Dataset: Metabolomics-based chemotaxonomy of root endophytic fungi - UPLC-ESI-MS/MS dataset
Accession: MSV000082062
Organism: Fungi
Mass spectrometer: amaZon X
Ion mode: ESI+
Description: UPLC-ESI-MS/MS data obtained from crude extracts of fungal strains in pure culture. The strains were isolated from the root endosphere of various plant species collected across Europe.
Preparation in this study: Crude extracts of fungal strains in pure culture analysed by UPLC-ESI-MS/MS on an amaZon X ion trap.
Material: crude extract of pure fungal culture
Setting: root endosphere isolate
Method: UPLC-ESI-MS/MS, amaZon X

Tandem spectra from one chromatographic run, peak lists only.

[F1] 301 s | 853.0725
398.167 = 29 / 399.146 = 8 / 706.435 = 100 / 706.579 = 10 / 707.410 = 77 / 708.451 = 20

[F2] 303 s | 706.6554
380.200 = 7 / 398.144 = 61 / 399.139 = 14 / 560.239 = 100 / 560.434 = 14 / 561.266 = 32 / 562.239 = 10

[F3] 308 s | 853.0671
380.211 = 7 / 398.155 = 34 / 399.147 = 19 / 560.293 = 4 / 561.354 = 8 / 706.429 = 100 / 707.428 = 78 / 708.397 = 28 / 709.355 = 7

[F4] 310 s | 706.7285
380.132 = 14 / 392.834 = 7 / 398.177 = 54 / 399.098 = 27 / 417.022 = 5 / 454.272 = 5 / 560.268 = 100 / 560.574 = 4 / 561.254 = 21 / 561.496 = 6 / 562.272 = 6 / 647.241 = 7 / 651.898 = 9 / 689.272 = 6

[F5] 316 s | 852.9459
380.149 = 15 / 382.991 = 5 / 398.100 = 38 / 398.282 = 8 / 400.112 = 19 / 476.772 = 9 / 524.022 = 6 / 528.277 = 6 / 534.053 = 8 / 548.147 = 7 / 560.311 = 6 / 561.303 = 6 / 571.086 = 6 / 598.084 = 6 / 618.053 = 6 / 618.338 = 7 / 641.053 = 8 / 655.402 = 4 / 675.366 = 6 / 695.152 = 7 / 696.866 = 9 / 706.388 = 97 / 707.402 = 100 / 708.264 = 23 / 709.349 = 14 / 726.147 = 8 / 745.116 = 7 / 829.397 = 6

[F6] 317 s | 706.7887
299.854 = 29 / 330.741 = 61 / 350.959 = 29 / 381.334 = 19 / 382.959 = 24 / 398.208 = 12 / 414.958 = 16 / 424.972 = 20 / 456.931 = 20 / 487.991 = 100 / 537.089 = 38 / 543.169 = 19 / 560.241 = 82 / 561.282 = 48 / 569.867 = 27 / 604.904 = 25 / 631.116 = 59 / 633.989 = 13 / 640.084 = 77 / 641.105 = 25 / 643.115 = 26 / 647.990 = 23 / 661.240 = 23 / 669.146 = 36 / 688.210 = 53 / 689.191 = 40 / 689.959 = 29 / 690.182 = 49

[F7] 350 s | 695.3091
242.772 = 6 / 282.014 = 20 / 313.928 = 9 / 358.891 = 100 / 359.012 = 13 / 361.865 = 11 / 372.803 = 8 / 413.897 = 7 / 427.960 = 7 / 531.989 = 5 / 548.145 = 5 / 557.053 = 13 / 603.990 = 7 / 610.209 = 10 / 616.270 = 6 / 634.241 = 6 / 635.241 = 10 / 650.303 = 13 / 677.209 = 8

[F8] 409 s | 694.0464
259.043 = 18 / 293.888 = 10 / 305.741 = 8 / 345.865 = 28 / 347.923 = 100 / 348.897 = 61 / 349.978 = 37 / 381.101 = 14 / 381.917 = 8 / 383.930 = 8 / 389.746 = 11 / 397.835 = 13 / 417.897 = 8 / 436.960 = 14 / 537.867 = 8 / 547.052 = 21 / 572.272 = 10 / 590.907 = 10 / 594.147 = 11 / 623.109 = 24 / 634.272 = 11 / 641.335 = 12 / 650.178 = 13 / 651.241 = 15 / 652.367 = 8 / 674.218 = 12 / 675.187 = 46 / 676.015 = 10

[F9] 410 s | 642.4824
212.928 = 100 / 285.930 = 79 / 311.020 = 20 / 312.796 = 26 / 319.927 = 18 / 330.083 = 74 / 336.929 = 39 / 345.959 = 70 / 348.022 = 30 / 348.803 = 68 / 349.959 = 47 / 378.771 = 24 / 391.961 = 57 / 449.991 = 33 / 493.053 = 49 / 499.148 = 23 / 548.929 = 50 / 552.022 = 59 / 585.053 = 76 / 585.258 = 19 / 592.959 = 47 / 594.083 = 39 / 595.116 = 53 / 595.450 = 65 / 597.142 = 17 / 605.865 = 46 / 624.179 = 37 / 625.248 = 20

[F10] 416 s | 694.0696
205.990 = 18 / 224.897 = 27 / 255.910 = 49 / 319.021 = 21 / 347.971 = 68 / 348.863 = 41 / 349.834 = 34 / 350.059 = 39 / 397.954 = 35 / 538.147 = 23 / 546.178 = 29 / 567.303 = 24 / 568.116 = 36 / 592.178 = 32 / 623.148 = 67 / 624.085 = 46 / 647.084 = 22 / 647.448 = 27 / 648.209 = 17 / 659.022 = 18 / 660.179 = 17 / 665.402 = 100 / 665.553 = 17 / 666.460 = 29 / 675.085 = 46 / 676.124 = 42 / 678.116 = 36 / 680.834 = 64

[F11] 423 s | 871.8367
599.287 = 13 / 600.337 = 5 / 627.212 = 14 / 637.162 = 9 / 660.304 = 6 / 673.208 = 6 / 709.460 = 5 / 712.439 = 21 / 713.370 = 13 / 730.409 = 18 / 731.367 = 12 / 740.403 = 25 / 741.382 = 11 / 758.411 = 13 / 772.414 = 10 / 825.459 = 66 / 826.446 = 28 / 826.619 = 13 / 827.427 = 10 / 827.595 = 10 / 828.478 = 8 / 835.476 = 13 / 843.472 = 100 / 844.491 = 51 / 845.464 = 10 / 853.481 = 57 / 854.469 = 17 / 855.510 = 6

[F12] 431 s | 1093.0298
338.000 = 7 / 356.029 = 18 / 381.889 = 14 / 382.906 = 8 / 383.939 = 13 / 399.923 = 71 / 400.895 = 9 / 401.891 = 37 / 402.913 = 11 / 710.186 = 7 / 728.232 = 13 / 744.167 = 10 / 745.026 = 7 / 745.264 = 18 / 745.423 = 7 / 745.885 = 14 / 746.274 = 80 / 747.251 = 100 / 747.526 = 7 / 748.342 = 14 / 769.477 = 7 / 862.995 = 9 / 1057.613 = 8 / 1072.587 = 13 / 1073.516 = 16 / 1074.474 = 47 / 1075.436 = 22 / 1076.329 = 8

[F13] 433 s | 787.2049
355.960 = 18 / 365.988 = 13 / 381.944 = 42 / 382.873 = 11 / 383.902 = 34 / 399.864 = 43 / 400.976 = 16 / 402.006 = 46 / 419.814 = 11 / 441.899 = 10 / 667.328 = 10 / 709.869 = 9 / 710.168 = 14 / 711.211 = 10 / 728.210 = 35 / 728.965 = 11 / 730.004 = 11 / 745.322 = 11 / 745.701 = 25 / 746.028 = 53 / 746.316 = 100 / 746.636 = 26 / 747.227 = 52 / 747.988 = 19 / 763.727 = 25 / 764.338 = 12 / 765.026 = 15 / 766.040 = 16

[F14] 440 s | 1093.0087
584.460 = 48 / 629.928 = 52 / 647.022 = 52 / 654.128 = 59 / 685.029 = 44 / 693.272 = 47 / 713.171 = 62 / 730.147 = 55 / 734.584 = 64 / 744.288 = 66 / 745.271 = 50 / 746.278 = 65 / 747.104 = 42 / 748.150 = 40 / 750.368 = 52 / 763.122 = 58 / 766.157 = 43 / 781.034 = 100 / 794.118 = 53 / 800.147 = 41 / 845.022 = 44 / 1026.116 = 43 / 1055.215 = 40 / 1056.179 = 48 / 1057.421 = 55 / 1074.279 = 49 / 1075.402 = 98 / 1076.635 = 65

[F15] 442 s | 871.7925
617.334 = 5 / 627.314 = 10 / 659.406 = 5 / 712.328 = 17 / 712.626 = 5 / 713.292 = 7 / 730.341 = 24 / 730.594 = 6 / 731.381 = 10 / 740.346 = 22 / 741.379 = 12 / 744.373 = 4 / 758.491 = 5 / 772.527 = 4 / 800.619 = 4 / 825.498 = 64 / 826.451 = 22 / 827.457 = 10 / 827.629 = 5 / 843.505 = 100 / 844.483 = 46 / 844.688 = 7 / 845.496 = 13 / 845.701 = 4 / 853.457 = 43 / 854.458 = 21 / 855.364 = 5

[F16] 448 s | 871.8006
534.303 = 7 / 550.147 = 6 / 565.991 = 7 / 617.193 = 8 / 619.164 = 9 / 637.169 = 7 / 659.553 = 10 / 697.245 = 8 / 712.425 = 11 / 713.434 = 8 / 730.383 = 12 / 740.427 = 32 / 741.405 = 12 / 758.630 = 6 / 770.337 = 6 / 798.757 = 6 / 800.456 = 11 / 825.508 = 82 / 826.479 = 40 / 828.571 = 16 / 835.505 = 8 / 843.531 = 100 / 844.440 = 41 / 844.572 = 8 / 852.022 = 6 / 853.467 = 66 / 854.550 = 9 / 854.994 = 6

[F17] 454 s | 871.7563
302.022 = 11 / 525.022 = 10 / 528.212 = 11 / 554.116 = 10 / 582.116 = 24 / 589.710 = 10 / 603.960 = 18 / 613.116 = 10 / 614.334 = 21 / 616.236 = 12 / 627.269 = 13 / 629.272 = 9 / 635.897 = 10 / 636.898 = 15 / 646.340 = 12 / 676.960 = 14 / 725.209 = 12 / 730.264 = 34 / 751.090 = 11 / 754.085 = 10 / 825.478 = 92 / 843.445 = 100 / 844.367 = 22 / 844.568 = 10 / 845.578 = 10 / 852.335 = 25 / 853.453 = 53 / 855.485 = 14

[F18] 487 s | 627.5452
184.983 = 5 / 208.962 = 4 / 256.991 = 5 / 273.898 = 4 / 274.989 = 4 / 289.984 = 33 / 292.018 = 10 / 337.986 = 23 / 338.142 = 9 / 339.068 = 10 / 356.138 = 17 / 441.021 = 4 / 481.042 = 6 / 498.090 = 8 / 522.181 = 4 / 523.022 = 5 / 564.058 = 5 / 581.351 = 6 / 582.197 = 40 / 583.204 = 15 / 609.183 = 14 / 610.173 = 100 / 610.509 = 6 / 611.149 = 32

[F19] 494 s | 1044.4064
383.945 = 26 / 385.976 = 6 / 670.215 = 5 / 696.270 = 8 / 712.286 = 10 / 713.303 = 8 / 714.217 = 100 / 715.174 = 22

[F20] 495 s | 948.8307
383.916 = 21 / 384.988 = 5 / 385.677 = 6 / 385.969 = 20 / 386.915 = 5 / 600.141 = 4 / 601.117 = 5 / 617.161 = 6 / 618.146 = 100 / 618.806 = 6 / 619.161 = 38 / 714.203 = 14 / 715.228 = 5

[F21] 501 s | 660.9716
211.026 = 8 / 225.092 = 4 / 229.048 = 6 / 239.033 = 5 / 253.113 = 4 / 267.039 = 13 / 295.029 = 10 / 311.066 = 6 / 313.018 = 100 / 314.051 = 13 / 328.930 = 6 / 331.085 = 12 / 332.048 = 7 / 625.200 = 5 / 642.181 = 6

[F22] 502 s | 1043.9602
339.968 = 5 / 381.958 = 5 / 383.951 = 38 / 384.937 = 5 / 385.936 = 10 / 670.212 = 5 / 696.292 = 5 / 712.338 = 16 / 713.378 = 17 / 714.197 = 100 / 715.155 = 31

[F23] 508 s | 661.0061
209.116 = 68 / 222.866 = 23 / 228.022 = 21 / 233.928 = 14 / 239.053 = 55 / 278.021 = 18 / 313.093 = 60 / 318.116 = 16 / 322.896 = 25 / 332.803 = 17 / 333.928 = 27 / 337.744 = 17 / 383.366 = 14 / 383.930 = 25 / 443.272 = 55 / 481.146 = 26 / 500.210 = 42 / 532.084 = 95 / 538.147 = 23 / 548.210 = 18 / 615.241 = 32 / 616.127 = 75 / 623.739 = 15 / 633.241 = 44 / 641.287 = 47 / 642.222 = 73 / 643.282 = 100 / 644.272 = 23

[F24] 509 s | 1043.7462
364.978 = 29 / 398.866 = 34 / 415.960 = 38 / 630.234 = 24 / 652.158 = 75 / 653.120 = 39 / 653.899 = 28 / 681.071 = 73 / 682.157 = 100 / 683.256 = 78 / 684.043 = 37 / 696.241 = 36 / 697.206 = 46 / 710.024 = 26 / 712.101 = 25 / 755.241 = 29 / 756.959 = 24 / 793.303 = 31 / 794.209 = 30 / 956.456 = 53 / 960.311 = 39 / 998.397 = 28 / 1000.125 = 29 / 1010.390 = 30 / 1020.898 = 51 / 1024.338 = 37 / 1025.377 = 35 / 1026.573 = 90

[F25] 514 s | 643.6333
287.957 = 13 / 305.909 = 10 / 338.107 = 5 / 599.240 = 29 / 600.229 = 8 / 625.234 = 100 / 626.213 = 36 / 627.200 = 4

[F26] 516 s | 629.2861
226.028 = 7 / 243.972 = 6 / 273.951 = 34 / 274.922 = 46 / 275.843 = 7 / 279.967 = 10 / 291.979 = 47 / 309.993 = 8 / 338.009 = 24 / 355.978 = 12 / 357.991 = 6 / 425.019 = 21 / 484.102 = 7 / 494.035 = 9 / 496.151 = 17 / 523.096 = 7 / 524.116 = 28 / 542.195 = 15 / 585.251 = 11 / 594.275 = 6 / 598.239 = 7 / 601.202 = 26 / 602.520 = 8 / 610.204 = 12 / 611.286 = 100 / 612.236 = 97 / 613.240 = 27 / 614.290 = 10

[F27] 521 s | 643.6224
227.112 = 6 / 231.039 = 4 / 267.084 = 16 / 277.111 = 5 / 287.927 = 5 / 295.029 = 18 / 313.064 = 79 / 314.023 = 16 / 331.045 = 4 / 589.233 = 4 / 599.231 = 8 / 607.322 = 15 / 608.321 = 5 / 624.757 = 5 / 625.272 = 100 / 626.289 = 35

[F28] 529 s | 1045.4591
321.968 = 6 / 338.007 = 5 / 339.963 = 6 / 365.964 = 9 / 382.005 = 6 / 383.948 = 94 / 384.943 = 23 / 385.999 = 8 / 696.284 = 14 / 697.351 = 9 / 712.296 = 6 / 713.045 = 5 / 713.404 = 14 / 714.211 = 64 / 714.409 = 6 / 715.277 = 100 / 716.266 = 27 / 717.200 = 5 / 825.931 = 4 / 826.197 = 4 / 826.459 = 5 / 1026.298 = 9 / 1026.565 = 5 / 1027.250 = 5

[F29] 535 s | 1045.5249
338.015 = 5 / 339.986 = 8 / 365.933 = 8 / 381.991 = 8 / 383.956 = 88 / 384.928 = 22 / 385.941 = 13 / 696.298 = 18 / 697.196 = 6 / 712.240 = 6 / 713.405 = 18 / 714.187 = 63 / 714.394 = 9 / 715.252 = 100 / 716.303 = 30 / 825.776 = 8 / 826.102 = 8 / 826.547 = 11 / 1026.175 = 5 / 1026.554 = 11 / 1027.484 = 5

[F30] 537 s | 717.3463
238.905 = 9 / 282.015 = 10 / 298.006 = 8 / 300.852 = 8 / 302.925 = 7 / 317.952 = 10 / 319.975 = 14 / 320.959 = 8 / 321.879 = 8 / 365.703 = 8 / 384.905 = 24 / 385.743 = 11 / 386.890 = 100 / 387.886 = 18 / 388.758 = 9 / 389.025 = 14 / 404.882 = 23 / 406.913 = 12 / 407.326 = 13 / 408.770 = 10 / 410.004 = 14 / 410.791 = 9 / 446.048 = 9 / 565.084 = 9 / 615.023 = 8 / 629.089 = 8 / 698.260 = 31 / 699.407 = 17

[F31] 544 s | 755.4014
337.984 = 4 / 339.935 = 9 / 365.912 = 7 / 383.945 = 74 / 384.902 = 16 / 385.936 = 15 / 386.920 = 4 / 629.169 = 4 / 696.191 = 5 / 712.254 = 7 / 712.967 = 10 / 713.306 = 17 / 714.149 = 100 / 714.367 = 16 / 714.651 = 9 / 715.224 = 31

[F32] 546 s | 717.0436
208.835 = 15 / 240.882 = 16 / 264.717 = 14 / 280.955 = 17 / 300.695 = 19 / 318.961 = 16 / 321.941 = 23 / 327.959 = 14 / 339.952 = 25 / 348.850 = 41 / 366.931 = 22 / 368.991 = 18 / 383.829 = 60 / 383.985 = 24 / 384.901 = 54 / 385.942 = 28 / 386.969 = 100 / 403.147 = 18 / 405.053 = 14 / 405.448 = 20 / 405.746 = 18 / 534.928 = 27 / 601.147 = 15 / 636.367 = 21 / 679.304 = 18 / 698.283 = 28 / 699.202 = 28 / 706.179 = 34

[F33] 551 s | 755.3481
339.964 = 8 / 365.923 = 8 / 366.968 = 6 / 383.911 = 79 / 384.884 = 17 / 385.927 = 21 / 629.182 = 10 / 670.233 = 4 / 696.318 = 6 / 712.633 = 7 / 713.107 = 15 / 714.028 = 100 / 714.248 = 44 / 714.658 = 10 / 715.162 = 33 / 731.823 = 6 / 732.496 = 9

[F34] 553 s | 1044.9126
321.966 = 5 / 337.843 = 4 / 339.937 = 6 / 365.894 = 5 / 383.918 = 100 / 384.923 = 19 / 385.925 = 19 / 595.086 = 5 / 652.189 = 8 / 696.272 = 18 / 697.227 = 6 / 713.176 = 16 / 713.843 = 21 / 714.214 = 54 / 714.685 = 6 / 715.237 = 43 / 799.287 = 5 / 1008.475 = 5 / 1025.493 = 5 / 1026.126 = 11 / 1026.573 = 7 / 1027.009 = 7 / 1027.415 = 4

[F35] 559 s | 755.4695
321.933 = 6 / 327.908 = 12 / 339.834 = 9 / 355.906 = 6 / 365.913 = 5 / 381.888 = 5 / 383.903 = 77 / 384.934 = 20 / 385.908 = 16 / 492.682 = 5 / 507.052 = 9 / 670.175 = 6 / 670.595 = 6 / 672.986 = 9 / 691.063 = 43 / 692.013 = 19 / 692.991 = 6 / 696.197 = 6 / 712.996 = 11 / 713.297 = 29 / 713.583 = 27 / 714.127 = 100 / 714.318 = 20 / 714.697 = 13 / 715.138 = 44 / 715.363 = 22 / 732.172 = 7 / 736.144 = 7

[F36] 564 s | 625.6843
184.952 = 14 / 192.928 = 17 / 196.928 = 21 / 210.928 = 24 / 211.217 = 19 / 230.896 = 17 / 234.116 = 30 / 246.905 = 17 / 259.022 = 15 / 266.857 = 24 / 277.139 = 47 / 289.022 = 17 / 295.003 = 100 / 312.952 = 67 / 314.034 = 29 / 374.991 = 27 / 375.251 = 16 / 392.928 = 25 / 489.147 = 15 / 538.154 = 23 / 543.491 = 20 / 553.309 = 15 / 569.054 = 32 / 583.241 = 28 / 591.304 = 63 / 598.313 = 22 / 607.235 = 39 / 608.209 = 55

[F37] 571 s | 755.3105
247.803 = 9 / 321.891 = 18 / 340.803 = 9 / 350.084 = 9 / 355.857 = 13 / 365.053 = 7 / 365.792 = 8 / 381.868 = 11 / 383.950 = 81 / 384.927 = 35 / 385.944 = 21 / 424.741 = 6 / 593.085 = 9 / 620.085 = 7 / 652.991 = 12 / 660.398 = 12 / 663.022 = 9 / 670.152 = 8 / 696.245 = 8 / 711.167 = 9 / 713.098 = 38 / 713.587 = 27 / 714.204 = 100 / 714.634 = 19 / 714.903 = 15 / 715.295 = 75 / 731.846 = 9 / 732.586 = 10

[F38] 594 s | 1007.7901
293.971 = 14 / 411.037 = 7 / 492.890 = 7 / 497.138 = 6 / 514.994 = 23 / 516.054 = 7 / 612.166 = 7 / 624.175 = 17 / 625.234 = 15 / 642.195 = 4 / 711.238 = 4 / 729.277 = 13 / 730.306 = 11 / 741.286 = 39 / 742.328 = 36 / 743.315 = 6 / 747.265 = 39 / 748.268 = 20 / 759.293 = 100 / 760.301 = 44 / 925.425 = 27 / 926.352 = 15 / 941.417 = 15 / 942.367 = 20 / 942.852 = 14 / 943.357 = 67 / 944.338 = 31 / 989.222 = 14

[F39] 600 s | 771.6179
271.053 = 18 / 315.146 = 17 / 326.053 = 18 / 346.858 = 21 / 374.856 = 26 / 419.145 = 30 / 435.053 = 16 / 476.211 = 16 / 507.112 = 100 / 516.397 = 20 / 519.178 = 12 / 523.178 = 16 / 540.772 = 27 / 553.116 = 18 / 555.835 = 42 / 599.553 = 17 / 654.991 = 26 / 685.438 = 55 / 686.197 = 33 / 699.335 = 17 / 703.303 = 14 / 706.147 = 17 / 711.563 = 23 / 714.085 = 23 / 724.177 = 17 / 730.279 = 17 / 736.056 = 30 / 754.022 = 14

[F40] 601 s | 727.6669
214.960 = 37 / 271.959 = 42 / 280.991 = 100 / 286.928 = 53 / 288.049 = 46 / 303.053 = 52 / 315.990 = 76 / 317.960 = 51 / 330.959 = 31 / 356.897 = 58 / 463.092 = 77 / 463.942 = 46 / 479.005 = 38 / 493.959 = 34 / 512.900 = 45 / 562.147 = 35 / 601.177 = 69 / 602.209 = 76 / 603.219 = 36 / 627.272 = 38 / 641.117 = 74 / 641.340 = 51 / 642.317 = 80 / 667.304 = 39 / 682.491 = 56 / 709.272 = 44 / 711.303 = 30 / 718.835 = 41

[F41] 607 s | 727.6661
293.022 = 28 / 397.888 = 51 / 419.053 = 24 / 435.928 = 37 / 447.015 = 56 / 454.991 = 81 / 459.053 = 43 / 468.022 = 32 / 480.024 = 21 / 481.677 = 20 / 483.177 = 18 / 498.053 = 28 / 507.147 = 100 / 545.210 = 46 / 570.179 = 19 / 602.185 = 74 / 639.459 = 23 / 643.303 = 18 / 659.709 = 44 / 681.804 = 26 / 683.179 = 31 / 683.405 = 19 / 684.270 = 39 / 692.082 = 15 / 699.460 = 29 / 709.365 = 18 / 711.146 = 22 / 713.053 = 26

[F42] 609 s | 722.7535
220.897 = 23 / 239.178 = 40 / 250.022 = 18 / 304.170 = 26 / 344.021 = 16 / 370.991 = 38 / 382.772 = 41 / 394.834 = 18 / 408.803 = 28 / 415.025 = 19 / 432.741 = 37 / 440.866 = 65 / 457.240 = 22 / 457.960 = 27 / 505.022 = 32 / 553.184 = 42 / 605.178 = 35 / 639.151 = 17 / 639.370 = 25 / 640.304 = 27 / 664.091 = 15 / 666.271 = 20 / 685.185 = 16 / 696.241 = 18 / 703.147 = 21 / 703.446 = 37 / 704.709 = 15 / 705.253 = 100

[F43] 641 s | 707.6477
264.115 = 7 / 301.083 = 10 / 330.897 = 28 / 377.062 = 25 / 441.024 = 13 / 454.178 = 18 / 505.335 = 36 / 512.459 = 14 / 513.303 = 18 / 522.290 = 14 / 525.148 = 100 / 526.070 = 59 / 527.272 = 25 / 567.209 = 33 / 575.678 = 20 / 576.959 = 16 / 624.772 = 16 / 628.302 = 9 / 648.178 = 28 / 653.240 = 18 / 663.387 = 40 / 666.178 = 48 / 667.209 = 14 / 684.428 = 18 / 685.649 = 29 / 688.335 = 17 / 689.178 = 13 / 689.380 = 19

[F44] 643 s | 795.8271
281.022 = 13 / 319.932 = 57 / 320.086 = 18 / 335.366 = 49 / 418.959 = 19 / 466.986 = 100 / 500.240 = 21 / 528.021 = 17 / 553.266 = 25 / 605.459 = 18 / 612.178 = 13 / 612.586 = 21 / 613.192 = 37 / 614.255 = 39 / 621.210 = 15 / 631.053 = 43 / 643.334 = 17 / 695.241 = 23 / 712.210 = 71 / 713.428 = 37 / 714.990 = 20 / 715.248 = 17 / 719.320 = 36 / 751.960 = 18 / 774.000 = 68 / 778.240 = 27 / 778.703 = 23 / 778.963 = 37

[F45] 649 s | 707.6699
239.086 = 41 / 251.959 = 64 / 258.991 = 26 / 277.241 = 50 / 327.147 = 91 / 338.959 = 21 / 358.022 = 27 / 378.084 = 50 / 393.053 = 61 / 521.272 = 57 / 525.035 = 26 / 528.115 = 100 / 533.274 = 16 / 587.271 = 28 / 600.085 = 35 / 602.397 = 21 / 607.179 = 45 / 620.271 = 17 / 624.115 = 27 / 627.015 = 25 / 644.958 = 14 / 663.349 = 58 / 663.465 = 13 / 676.208 = 26 / 685.678 = 79 / 688.334 = 82 / 690.302 = 17 / 691.305 = 14

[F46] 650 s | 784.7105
327.209 = 54 / 370.902 = 27 / 392.897 = 57 / 432.211 = 36 / 441.084 = 28 / 443.053 = 37 / 467.178 = 25 / 512.116 = 59 / 527.085 = 23 / 585.460 = 31 / 591.366 = 24 / 599.419 = 50 / 611.493 = 26 / 614.586 = 24 / 667.397 = 23 / 670.402 = 48 / 687.991 = 29 / 702.279 = 29 / 705.329 = 43 / 715.669 = 28 / 721.459 = 39 / 728.241 = 29 / 747.116 = 25 / 751.121 = 48 / 752.585 = 25 / 766.275 = 100 / 767.283 = 60 / 768.482 = 42

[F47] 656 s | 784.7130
327.803 = 41 / 413.116 = 31 / 423.991 = 47 / 465.834 = 97 / 466.834 = 24 / 486.369 = 43 / 488.834 = 33 / 491.053 = 21 / 503.178 = 40 / 508.182 = 29 / 527.222 = 53 / 562.148 = 69 / 612.428 = 31 / 667.959 = 52 / 674.584 = 48 / 685.523 = 34 / 700.929 = 49 / 711.616 = 32 / 713.272 = 23 / 722.640 = 100 / 726.401 = 44 / 736.867 = 63 / 739.402 = 99 / 742.240 = 31 / 756.304 = 65 / 762.835 = 85 / 764.945 = 46 / 766.271 = 25

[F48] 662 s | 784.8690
237.834 = 17 / 294.147 = 16 / 323.897 = 21 / 367.108 = 15 / 386.241 = 45 / 401.048 = 22 / 411.023 = 16 / 434.991 = 17 / 471.022 = 21 / 513.171 = 100 / 515.959 = 21 / 528.771 = 19 / 529.122 = 29 / 578.991 = 23 / 611.428 = 18 / 673.210 = 30 / 684.024 = 29 / 686.459 = 17 / 701.313 = 49 / 703.028 = 32 / 736.116 = 22 / 739.837 = 26 / 741.334 = 15 / 751.303 = 21 / 765.210 = 55 / 767.177 = 16 / 767.478 = 63 / 768.084 = 27

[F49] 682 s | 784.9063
325.240 = 24 / 340.991 = 67 / 373.991 = 25 / 449.022 = 45 / 454.927 = 26 / 511.053 = 40 / 513.303 = 60 / 527.178 = 54 / 528.147 = 87 / 529.991 = 41 / 535.467 = 52 / 588.272 = 40 / 600.366 = 24 / 614.934 = 41 / 623.334 = 30 / 665.960 = 45 / 668.491 = 40 / 701.170 = 56 / 701.379 = 100 / 704.351 = 68 / 722.547 = 91 / 730.490 = 26 / 739.298 = 60 / 744.553 = 55 / 749.147 = 63 / 765.528 = 48 / 768.585 = 59 / 769.238 = 30

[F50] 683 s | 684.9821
648.489 = 6 / 666.597 = 100 / 667.613 = 50 / 668.570 = 11

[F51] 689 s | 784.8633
303.924 = 24 / 330.986 = 81 / 381.741 = 22 / 431.866 = 18 / 480.991 = 30 / 485.241 = 21 / 486.009 = 22 / 501.147 = 21 / 527.328 = 59 / 531.303 = 18 / 584.241 = 19 / 624.251 = 17 / 669.237 = 32 / 697.148 = 19 / 701.369 = 46 / 702.585 = 20 / 711.535 = 34 / 712.272 = 18 / 713.303 = 100 / 713.533 = 99 / 717.210 = 18 / 721.099 = 16 / 722.771 = 24 / 725.241 = 23 / 737.991 = 23 / 744.397 = 21 / 749.862 = 17 / 765.375 = 29
